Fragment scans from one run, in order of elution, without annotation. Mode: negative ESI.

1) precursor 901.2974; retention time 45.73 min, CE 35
(415.1629, 78%);(498.3287, 54%);(504.2085, 45%);(522.4735, 100%);(595.1102, 45%);(739.7739, 33%)
(884.8472, 52%)

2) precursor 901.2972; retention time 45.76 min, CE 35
(494.1056, 100%);(641.3124, 51%);(726.3528, 94%);(884.6638, 49%)

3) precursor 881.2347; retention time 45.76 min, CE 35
(401.0551, 37%);(417.1934, 18%);(613.3711, 25%);(633.4500, 17%);(719.1507, 31%);(750.6365, 23%)
(767.3433, 29%);(805.4407, 42%);(822.4805, 17%);(865.1443, 100%)

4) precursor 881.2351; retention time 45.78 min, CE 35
(470.6863, 17%);(522.8248, 17%);(707.5052, 27%);(775.5104, 19%);(780.0176, 51%);(799.3739, 16%)
(839.2651, 40%);(847.1431, 15%);(865.2210, 100%);(865.8356, 22%)

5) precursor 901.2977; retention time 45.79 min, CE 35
(597.1284, 100%);(727.2824, 28%);(728.3909, 36%);(813.2890, 29%);(858.3724, 87%);(884.1935, 77%)

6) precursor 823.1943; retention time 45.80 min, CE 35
(628.9655, 35%);(639.1990, 18%);(704.3978, 100%);(736.1789, 23%)

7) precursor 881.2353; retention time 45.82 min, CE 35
(365.7725, 32%);(540.0120, 35%);(582.3450, 27%);(673.5450, 27%);(721.2204, 23%);(819.6630, 21%)
(838.9632, 40%);(847.2256, 23%);(851.3007, 79%);(865.4728, 100%)

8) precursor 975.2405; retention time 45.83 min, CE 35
(487.5811, 17%);(524.2389, 14%);(753.5098, 9%);(797.2260, 13%);(798.4608, 17%);(869.5782, 25%)
(913.3391, 13%);(931.6333, 9%);(956.3176, 36%);(957.4854, 100%)

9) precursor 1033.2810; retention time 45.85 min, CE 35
(1012.7294, 100%)

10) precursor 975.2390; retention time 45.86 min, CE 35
(349.3832, 24%);(421.3271, 12%);(487.3386, 17%);(666.4728, 5%);(780.1636, 7%);(841.1586, 10%)
(913.2381, 26%);(945.6850, 31%);(956.3432, 6%);(957.6708, 100%)

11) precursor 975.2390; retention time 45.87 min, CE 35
(505.3876, 16%);(781.7817, 14%);(784.1828, 19%);(799.5110, 11%);(843.7710, 42%);(847.2458, 15%)
(914.3837, 14%);(957.5768, 100%)

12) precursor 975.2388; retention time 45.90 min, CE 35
(367.1731, 88%);(410.8446, 66%);(505.3678, 9%);(781.1404, 6%);(798.5500, 12%);(799.6193, 56%)
(839.5529, 12%);(931.2108, 13%);(956.6542, 10%);(957.5131, 100%)

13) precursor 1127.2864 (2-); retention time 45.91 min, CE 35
(431.1313, 3%);(563.1801, 100%);(950.5703, 6%);(1710.2528, 4%)

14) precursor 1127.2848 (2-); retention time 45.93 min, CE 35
(563.1403, 100%)

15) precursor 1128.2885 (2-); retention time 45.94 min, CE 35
(563.1461, 40%);(564.1228, 100%)

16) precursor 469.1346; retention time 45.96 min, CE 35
(163.0189, 8%);(305.1898, 4%);(325.1400, 100%);(367.1357, 24%);(407.1779, 6%)

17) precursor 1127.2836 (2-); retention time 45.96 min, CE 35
(563.2709, 100%)

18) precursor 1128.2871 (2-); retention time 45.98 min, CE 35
(563.2906, 100%);(564.3046, 83%);(892.2001, 4%);(1097.6494, 6%)

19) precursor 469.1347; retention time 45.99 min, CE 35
(163.0546, 6%);(305.1594, 4%);(325.2162, 100%);(367.1612, 25%);(407.1422, 6%)

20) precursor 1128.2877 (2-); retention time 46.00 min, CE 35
(563.0897, 71%);(564.3801, 100%);(681.3616, 12%);(1008.0922, 4%)

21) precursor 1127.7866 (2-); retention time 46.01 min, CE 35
(563.1580, 100%)

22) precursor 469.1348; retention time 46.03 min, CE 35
(163.0010, 8%);(305.1519, 5%);(325.0842, 100%);(367.0931, 23%);(407.0946, 4%)

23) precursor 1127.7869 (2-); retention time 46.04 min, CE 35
(563.1791, 100%)

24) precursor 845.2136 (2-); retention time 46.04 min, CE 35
(507.3708, 18%);(664.7009, 6%);(665.5048, 11%);(667.9673, 7%);(669.2809, 34%);(765.6429, 7%)
(782.9982, 6%);(785.5123, 7%);(826.3535, 56%);(827.4321, 100%)

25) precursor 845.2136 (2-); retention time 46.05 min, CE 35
(563.1931, 100%);(827.4954, 6%);(1126.7231, 85%)

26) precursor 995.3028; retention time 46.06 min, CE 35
(563.3582, 100%)

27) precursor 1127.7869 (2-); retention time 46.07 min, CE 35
(563.2275, 100%)

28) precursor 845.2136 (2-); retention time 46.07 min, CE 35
(506.5132, 12%);(507.4551, 27%);(665.5066, 20%);(667.7966, 18%);(669.0985, 54%);(669.7568, 14%)
(783.3211, 21%);(814.5363, 8%);(826.4025, 51%);(827.4799, 100%)

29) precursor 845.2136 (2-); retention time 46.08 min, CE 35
(563.2392, 100%);(669.5317, 3%);(827.3871, 9%);(1126.7134, 75%)

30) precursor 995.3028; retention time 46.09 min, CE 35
(642.5178, 100%)

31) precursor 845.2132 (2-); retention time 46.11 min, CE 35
(507.5093, 6%);(665.5341, 13%);(666.7913, 6%);(667.7319, 11%);(668.5061, 14%);(669.5325, 34%)
(765.5942, 10%);(785.3429, 10%);(826.5480, 97%);(827.4051, 100%)

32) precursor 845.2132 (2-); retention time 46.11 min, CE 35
(345.3746, 6%);(507.3383, 18%);(508.4167, 5%);(665.3264, 5%);(669.4556, 31%);(670.3715, 6%)
(683.4767, 7%);(765.4662, 11%);(827.3618, 100%);(828.3878, 15%)

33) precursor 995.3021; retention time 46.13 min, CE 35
(428.3334, 100%)

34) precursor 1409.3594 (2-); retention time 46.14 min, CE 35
(1409.5490, 100%)

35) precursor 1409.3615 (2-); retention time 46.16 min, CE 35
(1410.1798, 100%)

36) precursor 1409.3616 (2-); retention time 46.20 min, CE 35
(976.6843, 100%);(1389.9849, 44%)

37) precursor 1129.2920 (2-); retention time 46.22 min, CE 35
(563.1643, 100%);(564.1835, 87%)

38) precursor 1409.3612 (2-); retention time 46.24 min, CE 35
(823.9967, 100%)

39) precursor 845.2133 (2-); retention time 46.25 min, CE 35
(507.4129, 18%);(563.2949, 40%);(564.2300, 17%);(665.6739, 14%);(669.5087, 68%);(783.5253, 13%)
(827.5912, 100%);(828.5545, 45%);(1126.7009, 17%);(1127.7775, 42%)

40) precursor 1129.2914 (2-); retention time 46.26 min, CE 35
(563.2062, 100%);(564.2374, 95%)

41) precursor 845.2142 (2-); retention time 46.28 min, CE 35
(507.4625, 17%);(563.1586, 76%);(564.1635, 36%);(668.8627, 12%);(669.5378, 33%);(683.5982, 15%)
(827.3992, 100%);(828.5367, 24%);(1126.7695, 36%);(1127.7808, 76%)

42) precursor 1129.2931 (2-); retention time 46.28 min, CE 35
(563.1204, 100%);(564.2012, 97%)

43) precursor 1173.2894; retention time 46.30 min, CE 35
(563.4458, 43%);(741.0013, 100%);(1129.0885, 79%)

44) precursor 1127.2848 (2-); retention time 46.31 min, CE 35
(563.2218, 100%);(784.4315, 6%);(921.1117, 6%);(1007.3254, 7%)

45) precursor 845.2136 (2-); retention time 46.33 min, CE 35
(563.2455, 50%);(564.1944, 30%);(668.7459, 18%);(669.5273, 37%);(670.5302, 14%);(783.4808, 8%)
(827.4362, 100%);(828.4077, 36%);(1126.8834, 25%);(1127.8103, 46%)

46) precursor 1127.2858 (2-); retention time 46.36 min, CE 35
(431.3210, 3%);(563.1177, 100%);(652.8753, 3%);(826.6304, 3%);(977.2389, 4%);(1083.3674, 5%)

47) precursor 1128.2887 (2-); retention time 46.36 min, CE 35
(563.2278, 100%);(564.3136, 9%)

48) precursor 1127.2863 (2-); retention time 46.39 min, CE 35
(341.6524, 3%);(563.2120, 100%);(961.2346, 4%);(1073.3794, 4%);(1109.3754, 4%)

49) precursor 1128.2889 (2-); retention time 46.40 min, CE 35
(563.1493, 100%);(564.2340, 9%)

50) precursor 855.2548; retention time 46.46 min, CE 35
(383.1875, 50%);(675.4284, 49%);(679.0776, 64%);(693.3632, 59%);(794.4608, 28%);(795.3597, 100%)
(810.2489, 58%);(811.3273, 30%);(836.2308, 42%);(837.2243, 45%)

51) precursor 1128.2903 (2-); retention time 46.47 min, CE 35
(488.8017, 3%);(563.1633, 100%);(564.2695, 54%);(621.4055, 5%);(651.3767, 3%);(682.2656, 5%)
(936.1658, 4%);(1110.3268, 4%)

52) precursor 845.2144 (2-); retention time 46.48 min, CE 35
(505.4138, 8%);(507.3787, 15%);(651.1812, 9%);(668.3962, 28%);(669.3284, 43%);(683.2867, 13%)
(782.3458, 10%);(785.5264, 13%);(826.3610, 73%);(827.4354, 100%)

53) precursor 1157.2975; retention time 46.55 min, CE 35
(430.7913, 4%);(475.3298, 3%);(563.2383, 100%);(593.3065, 61%);(625.2889, 3%);(815.5635, 4%)
(965.5491, 3%);(1060.1924, 4%);(1125.7203, 10%);(1139.4695, 3%)

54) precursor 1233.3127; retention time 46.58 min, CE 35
(598.8450, 55%);(679.0560, 68%);(683.3511, 53%);(932.9725, 24%);(963.0570, 21%);(995.5538, 100%)
(1182.5168, 69%);(1189.8270, 24%);(1213.3762, 45%);(1214.8130, 45%)

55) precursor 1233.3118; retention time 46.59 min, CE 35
(522.6210, 100%);(588.0192, 17%);(716.1869, 15%);(891.7585, 34%);(949.8015, 11%);(1057.4189, 50%)
(1173.3774, 19%);(1212.9749, 64%)

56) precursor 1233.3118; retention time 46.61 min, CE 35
(505.2247, 72%);(639.9863, 81%);(682.4044, 27%);(734.3785, 58%);(934.4500, 100%);(990.3351, 90%)
(1147.5610, 34%);(1190.1804, 71%)

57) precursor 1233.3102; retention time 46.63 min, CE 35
(456.0792, 93%);(547.2666, 70%);(1142.5186, 45%);(1157.2557, 100%);(1188.5378, 35%);(1200.3285, 73%)
(1212.8135, 45%)

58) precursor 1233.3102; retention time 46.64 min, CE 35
(1059.3433, 20%);(1094.0529, 52%);(1173.8988, 100%);(1190.3630, 38%);(1215.8665, 10%)

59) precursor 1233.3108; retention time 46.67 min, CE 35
(1198.2239, 64%);(1214.3049, 100%)

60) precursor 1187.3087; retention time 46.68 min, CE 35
(443.4720, 4%);(593.1907, 100%);(736.2737, 4%)

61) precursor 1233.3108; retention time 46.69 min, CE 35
(447.1746, 100%);(562.7139, 34%);(593.9976, 29%);(605.3866, 62%);(747.0098, 81%);(913.2040, 27%)
(1156.0786, 17%);(1190.4712, 73%);(1198.5110, 35%);(1217.5895, 31%)

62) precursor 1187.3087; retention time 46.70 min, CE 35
(593.3765, 100%);(594.1088, 74%);(642.5175, 32%);(738.8612, 16%);(770.3427, 37%);(816.5027, 9%)
(1012.3940, 13%);(1128.0681, 9%);(1144.7327, 17%);(1170.2888, 17%)

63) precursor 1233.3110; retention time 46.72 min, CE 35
(777.6105, 19%);(825.0336, 32%);(880.2563, 22%);(1055.1487, 32%);(1170.6536, 21%);(1190.8223, 100%)
(1193.2195, 11%)

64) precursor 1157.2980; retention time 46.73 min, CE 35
(563.3083, 75%);(593.2285, 100%);(604.1631, 5%);(641.4279, 10%);(678.5923, 8%);(787.3928, 4%)
(839.3994, 6%);(960.4159, 5%);(1113.1754, 19%);(1129.6948, 16%)

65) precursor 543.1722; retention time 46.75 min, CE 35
(385.1639, 4%);(403.2458, 32%);(421.2369, 100%);(525.1766, 5%)

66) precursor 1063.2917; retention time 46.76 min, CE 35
(447.1709, 20%);(671.4631, 20%);(883.4866, 21%);(886.4326, 31%);(887.5752, 100%);(900.8176, 15%)
(1019.3722, 43%);(1027.2610, 17%);(1031.2329, 26%);(1045.5107, 48%)

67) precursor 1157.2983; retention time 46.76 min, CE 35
(509.5520, 6%);(548.2638, 3%);(563.2091, 100%);(593.2878, 62%);(741.3158, 7%);(863.3291, 17%)
(995.6791, 5%);(1067.6907, 7%);(1112.9396, 5%);(1139.2988, 12%)

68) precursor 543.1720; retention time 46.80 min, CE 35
(403.2094, 32%);(421.1826, 100%)

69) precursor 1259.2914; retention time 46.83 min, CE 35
(623.5338, 52%);(792.4265, 37%);(920.9601, 36%);(937.2577, 70%);(1065.2299, 52%);(1111.4097, 58%)
(1122.2769, 79%);(1153.4015, 55%);(1215.3477, 100%);(1229.3149, 34%)

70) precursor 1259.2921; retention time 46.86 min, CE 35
(712.4293, 51%);(946.1395, 99%);(964.9297, 82%);(988.9904, 100%);(1023.2037, 71%);(1165.0994, 48%)
(1214.1367, 97%);(1240.9255, 59%)

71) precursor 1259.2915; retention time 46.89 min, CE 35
(625.3984, 50%);(895.4886, 33%);(1066.1984, 100%);(1169.3606, 61%);(1241.4780, 74%)

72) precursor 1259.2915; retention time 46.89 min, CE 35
(537.3583, 28%);(593.4665, 57%);(973.9918, 40%);(995.1949, 100%);(1229.5601, 31%)

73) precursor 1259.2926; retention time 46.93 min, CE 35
(477.2722, 25%);(622.5157, 24%);(675.0068, 23%);(720.3090, 25%);(843.1115, 69%);(1049.1316, 26%)
(1128.8149, 100%);(1229.1050, 37%);(1241.1970, 35%);(1241.9509, 28%)

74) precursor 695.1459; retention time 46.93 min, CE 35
(357.3742, 25%);(501.4366, 8%);(518.7224, 25%);(519.3962, 51%);(635.3547, 9%);(646.1809, 9%)
(651.2523, 43%);(665.4512, 36%);(676.3302, 38%);(677.4228, 100%)

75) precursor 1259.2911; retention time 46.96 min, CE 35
(621.3254, 42%);(624.6278, 57%);(1127.3580, 65%);(1130.1062, 30%);(1241.5085, 100%)

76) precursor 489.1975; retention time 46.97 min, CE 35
(157.1028, 8%);(173.0292, 16%);(175.0379, 21%);(193.1472, 7%);(285.0922, 9%);(371.3304, 17%)
(409.3125, 8%);(429.2453, 49%);(453.2763, 19%);(471.2376, 100%)

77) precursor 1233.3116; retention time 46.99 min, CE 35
(519.3047, 99%);(594.8073, 41%);(800.1503, 66%);(927.4276, 83%);(1101.2050, 45%);(1188.7080, 100%)
(1212.9867, 63%)

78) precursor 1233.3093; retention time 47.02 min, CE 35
(431.9453, 11%);(477.4496, 100%);(633.4827, 19%);(914.7733, 44%);(1011.6514, 21%);(1053.8662, 47%)
(1056.3828, 12%);(1172.7396, 15%);(1212.4172, 40%);(1214.7520, 28%)

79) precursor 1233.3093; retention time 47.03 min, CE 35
(657.7350, 58%);(914.1400, 40%);(1203.7637, 100%)

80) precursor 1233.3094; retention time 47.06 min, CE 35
(579.3572, 88%);(1022.8613, 100%)

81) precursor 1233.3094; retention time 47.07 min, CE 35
(347.3637, 15%);(937.7979, 100%)

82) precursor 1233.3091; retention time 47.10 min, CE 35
(933.0344, 100%)

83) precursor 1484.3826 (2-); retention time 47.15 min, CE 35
(1422.7814, 100%)

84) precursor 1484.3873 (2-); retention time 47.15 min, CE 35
(1485.8422, 100%)

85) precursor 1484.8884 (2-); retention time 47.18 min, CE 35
(675.0538, 79%);(1286.1462, 25%);(1322.0791, 100%)

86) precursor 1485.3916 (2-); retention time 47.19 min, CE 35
(1467.0426, 100%)

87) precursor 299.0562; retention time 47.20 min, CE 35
(284.0291, 100%)

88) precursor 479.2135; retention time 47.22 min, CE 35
(156.9446, 15%);(161.0802, 11%);(175.0913, 20%);(303.1853, 62%);(317.3281, 39%);(361.3046, 10%)
(417.2205, 22%);(419.3380, 40%);(434.9593, 8%);(461.3251, 100%)

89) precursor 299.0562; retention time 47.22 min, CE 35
(284.0528, 100%)

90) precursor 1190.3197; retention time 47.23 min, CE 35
(646.4551, 23%);(841.4333, 56%);(864.9507, 29%);(948.4917, 100%);(1008.7577, 46%);(1072.2472, 50%)
(1142.0621, 18%);(1168.3596, 86%);(1171.4760, 33%);(1172.4180, 71%)

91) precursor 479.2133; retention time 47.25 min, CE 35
(156.9485, 14%);(160.9565, 22%);(175.0052, 34%);(303.2027, 60%);(317.2192, 40%);(361.3082, 19%)
(417.4228, 28%);(419.1746, 71%);(443.3326, 11%);(461.2983, 100%)

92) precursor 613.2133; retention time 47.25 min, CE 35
(199.1192, 58%);(241.2015, 7%);(331.1721, 5%);(373.2170, 4%);(413.1080, 100%);(431.2285, 61%)
(475.2021, 99%);(569.3148, 6%);(594.6849, 4%);(595.3566, 6%)

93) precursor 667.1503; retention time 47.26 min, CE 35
(473.4586, 6%);(489.3496, 20%);(490.3345, 65%);(491.3531, 100%);(604.5548, 4%);(605.4781, 12%)
(606.3212, 7%);(623.2560, 10%);(648.3364, 31%);(649.3982, 17%)

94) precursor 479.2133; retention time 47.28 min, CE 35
(157.0093, 12%);(161.0054, 23%);(174.9556, 33%);(303.1887, 73%);(317.1425, 23%);(361.2945, 13%)
(417.2681, 23%);(419.2539, 52%);(443.3195, 13%);(461.3151, 100%)

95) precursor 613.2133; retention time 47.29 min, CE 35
(199.1456, 48%);(241.1003, 7%);(331.1477, 4%);(413.2280, 100%);(431.1906, 50%);(475.2150, 81%)
(569.2496, 4%);(595.2812, 4%)

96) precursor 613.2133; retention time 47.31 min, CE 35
(199.1305, 44%);(241.1463, 4%);(275.0966, 3%);(413.2684, 100%);(431.2637, 55%);(475.3066, 69%)
(569.2675, 4%);(595.2863, 6%)

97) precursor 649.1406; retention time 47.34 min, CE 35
(604.6102, 13%);(605.2322, 100%);(630.2590, 4%);(631.3864, 5%)

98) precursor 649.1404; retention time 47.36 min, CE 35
(605.1449, 100%)

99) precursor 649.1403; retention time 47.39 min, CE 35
(605.1558, 100%)

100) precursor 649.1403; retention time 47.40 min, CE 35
(315.1702, 5%);(529.1545, 5%);(563.6948, 5%);(570.5715, 6%);(572.7332, 4%);(606.2505, 100%)
(609.2313, 7%);(631.3150, 5%);(632.3546, 7%);(636.4594, 5%)

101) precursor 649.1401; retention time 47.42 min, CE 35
(315.1982, 11%);(426.2878, 10%);(572.6364, 19%);(589.2255, 9%);(602.6693, 10%);(605.5705, 39%)
(606.3246, 100%);(617.2527, 11%);(631.7630, 22%);(632.4443, 26%)

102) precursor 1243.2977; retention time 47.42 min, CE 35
(393.4406, 84%);(687.0116, 49%);(743.4392, 33%);(800.5481, 41%);(942.5887, 60%);(951.3225, 100%)
(1058.9275, 45%);(1106.5171, 64%);(1199.6498, 33%);(1212.3147, 89%)

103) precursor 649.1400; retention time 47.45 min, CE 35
(605.2422, 9%);(606.2527, 100%)

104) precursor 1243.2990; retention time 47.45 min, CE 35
(413.0275, 58%);(725.3546, 18%);(931.2194, 42%);(1067.1487, 100%);(1081.2302, 28%);(1108.2462, 22%)
(1193.3491, 22%)

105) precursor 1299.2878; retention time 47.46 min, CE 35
(769.0649, 100%)

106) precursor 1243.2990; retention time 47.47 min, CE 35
(755.6421, 100%);(1102.2705, 38%);(1182.7021, 18%);(1212.3328, 49%);(1226.4639, 72%)

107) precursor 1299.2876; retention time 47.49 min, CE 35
(545.2264, 60%);(605.1714, 41%);(971.5193, 26%);(999.0254, 19%);(1203.3177, 77%);(1281.3188, 100%)

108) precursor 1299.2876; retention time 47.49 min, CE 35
(545.1951, 63%);(546.3868, 4%);(562.9988, 6%);(605.1281, 100%);(648.8771, 41%);(978.0804, 6%)
(1123.7955, 15%);(1218.7185, 18%);(1281.3770, 7%);(1282.4573, 23%)

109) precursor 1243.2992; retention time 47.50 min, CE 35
(755.4061, 27%);(795.7189, 54%);(885.2782, 96%);(931.3552, 64%);(972.9491, 51%);(1036.4484, 100%)
(1064.2751, 43%);(1183.1398, 19%)

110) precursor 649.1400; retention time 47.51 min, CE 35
(300.0954, 5%);(315.2144, 12%);(519.2377, 4%);(605.2175, 8%);(606.4813, 11%);(607.2643, 100%)
(609.2179, 7%);(633.3615, 6%);(636.2234, 4%)

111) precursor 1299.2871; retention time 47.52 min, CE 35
(519.2378, 34%);(1122.5757, 73%);(1239.0491, 100%);(1262.4094, 34%)

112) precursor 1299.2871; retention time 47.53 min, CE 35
(545.1809, 41%);(546.4417, 6%);(563.0207, 6%);(605.1224, 100%);(606.1929, 23%);(648.8737, 15%)
(949.9758, 6%);(1161.2634, 6%);(1214.3220, 10%);(1255.8977, 8%)

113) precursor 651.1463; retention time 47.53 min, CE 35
(315.0711, 11%);(519.2368, 3%);(591.1603, 3%);(605.2066, 6%);(607.0936, 100%);(609.2673, 5%)
(633.4036, 4%)

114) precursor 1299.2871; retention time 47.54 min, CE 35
(451.4449, 34%);(520.3951, 50%);(961.0635, 27%);(1137.8350, 100%);(1139.1986, 37%);(1237.4771, 39%)
(1238.3074, 23%);(1241.3619, 27%);(1282.6852, 43%);(1283.4445, 21%)

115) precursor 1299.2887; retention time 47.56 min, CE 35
(545.0838, 41%);(605.1005, 100%);(648.3361, 14%);(649.0509, 42%);(666.4015, 6%);(734.4338, 10%)
(1123.6570, 6%);(1208.5414, 6%);(1213.1858, 20%);(1256.2706, 7%)

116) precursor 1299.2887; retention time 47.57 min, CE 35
(389.1261, 48%);(447.8648, 48%);(680.9475, 22%);(1125.3701, 18%);(1139.0276, 29%);(1185.3064, 43%)
(1213.2886, 23%);(1249.1986, 19%);(1256.5125, 100%);(1282.7865, 25%)

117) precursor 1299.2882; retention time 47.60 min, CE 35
(540.3342, 20%);(692.3273, 20%);(706.4480, 24%);(929.3262, 35%);(940.3458, 28%);(1059.4851, 20%)
(1124.5944, 100%);(1125.5698, 44%);(1257.0365, 23%);(1281.9731, 43%)

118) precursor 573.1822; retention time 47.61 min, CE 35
(173.0296, 13%);(241.1743, 6%);(285.1349, 7%);(373.2221, 20%);(399.1032, 100%);(417.1861, 80%)
(529.1730, 55%);(555.2587, 10%)

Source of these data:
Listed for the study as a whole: Petroselinum crispum, blank sample
Mass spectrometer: LTQ-FT (Thermo Fisher Scientific)
This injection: tissue: shoot; treatment: greenhouse grown; organism: Petroselinum crispum; cultivar: Paramount
Title: LC-MS analysis of parsley
